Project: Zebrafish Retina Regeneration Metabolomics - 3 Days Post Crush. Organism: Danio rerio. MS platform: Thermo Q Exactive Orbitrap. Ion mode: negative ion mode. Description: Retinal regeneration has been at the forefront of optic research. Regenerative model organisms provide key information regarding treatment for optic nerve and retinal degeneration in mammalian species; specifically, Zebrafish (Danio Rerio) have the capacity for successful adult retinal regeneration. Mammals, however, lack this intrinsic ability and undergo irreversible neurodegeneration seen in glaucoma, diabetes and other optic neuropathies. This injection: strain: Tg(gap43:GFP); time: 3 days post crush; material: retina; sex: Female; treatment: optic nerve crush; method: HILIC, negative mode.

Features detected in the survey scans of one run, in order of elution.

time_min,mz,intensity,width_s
5.14,72.992,2.2e5,44
5.14,133.050,1.9e5,6
5.14,233.087,1.8e5,5
5.14,125.000,1.1e5,14
5.16,307.035,6.5e5,19
5.16,257.975,2.0e5,17
5.16,276.037,1.9e5,16
5.16,328.073,1.1e5,5
5.18,245.072,5.1e5,4
5.18,145.013,4.4e5,7
5.18,134.894,4.2e5,7
5.18,201.124,3.3e5,7
5.18,360.072,3.0e5,5
5.18,127.003,1.9e5,6
5.18,372.091,1.8e5,15
5.18,253.050,1.6e5,5
5.19,226.996,1.8e6,5
5.19,373.089,2.2e5,15
5.19,290.051,2.2e5,9
5.21,215.033,1.4e6,4
5.21,126.030,2.8e5,48
5.21,241.033,1.6e5,12
5.23,129.018,1.0e6,10
5.23,277.025,7.4e5,20
5.23,99.925,3.6e5,21
5.23,89.033,3.4e5,21
5.23,249.092,2.8e5,4
5.23,325.008,2.5e5,17
5.23,131.070,2.4e5,81
5.23,244.972,2.2e5,17
5.23,114.935,2.0e5,17
5.23,179.955,1.7e5,22
5.23,130.956,1.3e5,14
5.24,254.016,1.4e6,10
5.24,123.901,6.8e5,8
5.24,210.931,6.5e5,12
5.24,242.052,4.6e5,7
5.24,177.957,3.8e5,22
5.24,313.932,2.0e5,12
5.24,209.934,1.8e5,10
5.24,208.047,1.4e5,9
5.24,294.997,1.3e5,12
5.24,121.040,1.3e5,13
5.24,196.902,1.3e5,14
5.24,127.896,1.1e5,15
5.26,208.934,1.6e6,13
5.26,269.088,1.5e6,7
5.26,195.906,5.8e5,10
5.26,290.946,4.7e5,10
5.26,101.060,4.0e5,7
5.26,236.005,2.7e5,13
5.26,98.024,2.0e5,36
5.26,273.884,1.9e5,8
5.26,226.012,1.8e5,13
5.26,308.956,1.1e5,6
5.26,346.990,1.1e5,10
5.28,256.060,1.1e6,18
5.28,286.913,4.0e5,12
5.28,326.006,1.7e5,14
5.28,154.025,1.3e5,10
5.28,338.019,1.2e5,15
5.28,216.854,1.2e5,17
5.28,194.032,1.1e5,8
5.30,160.061,1.0e6,6
5.30,185.012,8.1e5,16
5.30,283.079,7.5e5,18
5.30,171.946,4.5e5,13
5.30,208.986,2.1e5,12
5.30,228.942,1.9e5,10
5.30,288.910,1.7e5,12
5.30,145.086,1.5e5,55
5.30,350.861,1.5e5,9
5.30,260.058,1.4e5,6
5.30,148.979,1.4e5,10
5.30,236.953,1.4e5,10
5.31,117.928,2.1e6,12
5.31,171.027,2.1e6,17
5.31,129.018,1.3e6,6
5.31,75.008,1.0e6,21
5.31,114.933,9.5e5,12
5.31,148.043,8.9e5,9
5.31,272.884,7.4e5,10
5.31,215.010,7.3e5,51
5.31,235.954,6.7e5,12
5.31,159.939,5.2e5,14
5.31,247.014,4.9e5,21
5.31,143.071,4.4e5,31
5.31,146.982,4.1e5,13
5.31,135.075,3.7e5,36
5.31,311.893,3.1e5,12
5.31,148.990,2.7e5,16
5.31,136.891,2.6e5,8
5.31,192.911,2.3e5,10
5.31,272.055,2.3e5,4
5.31,389.039,2.2e5,12
5.31,313.052,2.2e5,12
5.31,283.042,1.7e5,10
5.31,153.060,1.5e5,13
5.31,359.028,1.4e5,12
5.31,290.894,1.3e5,10
5.31,295.995,1.3e5,10
5.31,253.031,1.2e5,10
5.33,234.976,1.6e6,17
5.33,191.019,1.5e6,15
5.33,235.974,1.3e6,18
5.33,217.003,1.2e6,6
5.33,312.893,9.1e5,14
5.33,310.892,6.5e5,12
5.33,204.965,6.5e5,12
5.33,182.032,5.9e5,4
5.33,309.893,5.6e5,13
5.33,306.894,5.3e5,12
5.33,205.963,3.7e5,9
5.33,308.892,3.3e5,17
5.33,314.895,3.2e5,13
5.33,165.837,3.0e5,8
5.33,151.039,2.4e5,82
5.33,147.946,2.4e5,16
5.33,206.961,2.4e5,8
5.33,167.001,2.4e5,14
5.33,156.944,2.3e5,13
5.33,337.045,1.7e5,4
5.33,170.091,1.6e5,7
5.33,390.870,1.5e5,8
5.33,132.867,1.2e5,17
5.33,327.004,1.2e5,14
5.33,238.969,1.1e5,14
5.33,187.007,1.1e5,10
5.33,292.881,1.1e5,12
5.35,180.066,1.5e6,5
5.35,281.052,1.3e6,17
5.35,174.001,7.9e5,8
5.35,129.055,7.6e5,18
5.35,263.041,6.9e5,6
5.35,142.998,6.4e5,26
5.35,210.074,1.9e5,4
5.35,208.059,1.4e5,5
5.35,329.026,1.3e5,5
5.37,299.099,1.3e6,3
5.37,209.067,8.0e5,4
5.37,227.059,4.8e5,23
5.37,116.034,2.6e5,9
5.37,123.008,2.2e5,31
5.37,264.095,1.8e5,6
5.37,236.078,1.5e5,5
5.38,157.010,4.8e5,7
5.38,101.060,3.1e5,6
5.38,137.024,3.0e5,49
5.38,278.044,2.4e5,4
5.38,246.021,1.9e5,6
5.38,156.981,1.7e5,6
5.38,162.019,1.1e5,32
5.38,96.959,1.1e5,17
5.40,436.907,1.8e6,5
5.40,382.956,1.8e6,5
5.40,284.979,1.4e6,5
5.40,172.985,1.2e6,7
5.40,480.933,1.0e6,5
5.40,744.855,9.0e5,5
5.40,534.884,8.4e5,5
5.40,132.946,6.5e5,4
5.40,746.853,6.1e5,5
5.40,234.085,5.7e5,7
5.40,438.905,5.4e5,5
5.40,356.942,5.1e5,5
5.40,578.911,4.5e5,5
5.40,143.970,4.2e5,5
5.40,242.951,4.0e5,4
5.40,632.862,3.6e5,5
5.40,676.888,3.5e5,5
5.40,940.809,2.8e5,4
5.40,942.808,2.3e5,4
5.40,165.996,2.0e5,57
5.40,324.914,1.9e5,3
5.40,134.943,1.8e5,5
5.40,368.940,1.7e5,5
5.40,580.909,1.7e5,5
5.40,774.866,1.5e5,5
5.40,314.981,1.4e5,6
5.40,201.017,1.4e5,6
5.40,159.964,1.3e5,5
5.40,529.905,1.2e5,5
5.40,678.886,1.2e5,5
5.40,184.985,1.2e5,4
5.42,128.959,8.2e5,4
5.42,842.832,5.4e5,5
5.42,160.993,4.3e5,5
5.42,454.919,4.1e5,4
5.42,258.965,2.2e5,4
5.42,181.070,2.0e5,8
5.42,171.006,1.9e5,5
5.42,332.954,1.8e5,7
5.42,219.007,1.5e5,4
5.42,748.852,1.2e5,4
5.42,113.000,1.1e5,4
5.44,336.972,2.0e6,4
5.44,434.949,9.0e5,5
5.44,105.037,3.9e5,4
5.44,532.926,3.5e5,3
5.44,322.956,1.9e5,4
